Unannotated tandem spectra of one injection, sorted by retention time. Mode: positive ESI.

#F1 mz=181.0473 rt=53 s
Mass: 95.051 175.028 164.042 105.032 123.047 97.056 97.969 141.958 163.091
Int.: 100 97 93 84 75 72 61 60 19

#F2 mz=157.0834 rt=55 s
Mass: 157.085 97.064
Int.: 100 7

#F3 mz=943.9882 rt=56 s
Mass: 943.995 365.145 606.151 251.028 381.081 532.911 679.094 433.924 233.060 397.106
Int.: 100 15 14 14 12 10 9 9 9 8

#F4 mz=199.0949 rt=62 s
Mass: 111.115 181.086 163.045 181.028 113.057
Int.: 100 84 75 74 71

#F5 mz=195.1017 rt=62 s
Mass: 141.956
Int.: 100

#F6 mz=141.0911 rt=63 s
Mass: 141.094 113.064 96.087 125.054 90.889 95.089 123.069 95.075 134.896
Int.: 100 49 30 21 18 18 16 11 5

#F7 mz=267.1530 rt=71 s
Mass: 267.154 121.105 258.988 265.229 125.048 211.081 245.050 227.041 183.090
Int.: 100 16 16 16 13 11 10 9 9

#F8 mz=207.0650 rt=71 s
Mass: 105.033 189.087 205.025 165.128 95.077 151.041 183.179 189.116
Int.: 100 62 60 58 55 35 34 33

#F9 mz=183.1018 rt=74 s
Mass: 183.098 159.967 177.986 97.057 97.966 119.088 164.071
Int.: 100 26 23 20 19 17 15

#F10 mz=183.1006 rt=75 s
Mass: 183.099 177.980 95.085 159.969 99.046 165.120 158.962 141.959 159.926 125.962
Int.: 100 21 10 9 7 6 6 5 4 3

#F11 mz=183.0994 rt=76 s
Mass: 183.099 159.968 141.953 125.067 177.982 147.124 166.095 134.012 109.082 131.969
Int.: 100 13 9 8 7 5 5 5 4 4

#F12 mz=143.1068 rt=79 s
Mass: 143.109 125.095 85.067 107.089
Int.: 100 76 16 11

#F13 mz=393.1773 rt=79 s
Mass: 233.080 234.078 183.096 337.106 391.196 240.943 234.050
Int.: 100 12 11 5 5 4 4

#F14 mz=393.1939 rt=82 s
Mass: 233.076 234.077 183.096 231.094 309.126 365.085 99.046 225.085 245.069
Int.: 100 15 11 5 5 5 5 5 4

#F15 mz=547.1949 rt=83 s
Mass: 337.105 338.114 233.081 339.117 338.050
Int.: 100 24 16 6 5

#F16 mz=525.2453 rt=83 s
Mass: 365.138 366.136 337.106 183.103 338.124 389.098 251.050
Int.: 100 22 11 6 6 5 4

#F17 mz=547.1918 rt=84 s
Mass: 337.108 233.082 338.102 339.113 387.174 336.953
Int.: 100 22 22 7 5 4

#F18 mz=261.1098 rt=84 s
Mass: 261.110 146.976 243.154 192.063 203.184 245.104 207.057 233.073 143.084 177.011
Int.: 100 5 5 5 5 4 3 3 3 3

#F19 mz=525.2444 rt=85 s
Mass: 365.138 365.101 366.138 337.104 366.089 339.932 337.059 183.071 367.154 243.087
Int.: 100 29 23 17 12 6 6 5 5 5

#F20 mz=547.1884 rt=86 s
Mass: 337.106 338.111 233.075 337.033 339.096
Int.: 100 21 19 9 4

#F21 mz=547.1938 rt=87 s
Mass: 337.107 338.112 233.080 234.086
Int.: 100 16 13 5

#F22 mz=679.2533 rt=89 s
Mass: 365.136 337.105 366.138 338.110 365.065
Int.: 100 61 19 15 11

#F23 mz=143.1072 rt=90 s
Mass: 125.098 107.085 125.069 126.101 131.978 97.117
Int.: 100 37 24 22 14 8

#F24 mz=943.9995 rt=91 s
Mass: 944.006 273.045 733.096 380.942 437.033 340.821 454.899 491.949 674.862 542.097
Int.: 100 16 16 13 12 11 11 11 11 10

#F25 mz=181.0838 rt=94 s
Mass: 181.084 159.976 99.050 169.009 165.132 139.952 177.976 135.118 121.100 152.957
Int.: 100 8 5 4 4 4 3 3 3 2

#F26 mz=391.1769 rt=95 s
Mass: 233.082 234.084 233.026 234.044 151.033 293.164 216.998 233.134 290.067 370.008
Int.: 100 19 15 14 12 10 8 7 7 7

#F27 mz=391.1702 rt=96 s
Mass: 233.076 234.074 181.085 150.067 183.096 369.184 149.029 357.235 245.030 249.049
Int.: 100 25 17 10 10 9 9 8 7 7

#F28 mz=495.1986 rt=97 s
Mass: 337.103 338.110 337.053 215.026
Int.: 100 14 12 4

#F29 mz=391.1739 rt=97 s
Mass: 233.080 234.082 181.087 235.081 391.179 302.959 388.947 99.035 149.026 373.054
Int.: 100 23 17 11 8 8 7 7 6 6

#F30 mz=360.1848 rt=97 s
Mass: 163.078 105.037 199.039 155.072 199.065 343.165 183.077 140.043 199.012 230.973
Int.: 100 20 15 13 12 11 9 9 8 7

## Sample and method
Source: Homo sapiens
MS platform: maXis
Study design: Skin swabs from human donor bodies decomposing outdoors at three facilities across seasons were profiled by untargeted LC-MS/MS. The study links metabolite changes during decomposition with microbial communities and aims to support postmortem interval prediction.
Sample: extract: 80% methanol; material: skin swab; method: reverse phase C18, positive ESI, maXis II; clinical group: deceased; treatment: decomposition of donor body outdoors
Data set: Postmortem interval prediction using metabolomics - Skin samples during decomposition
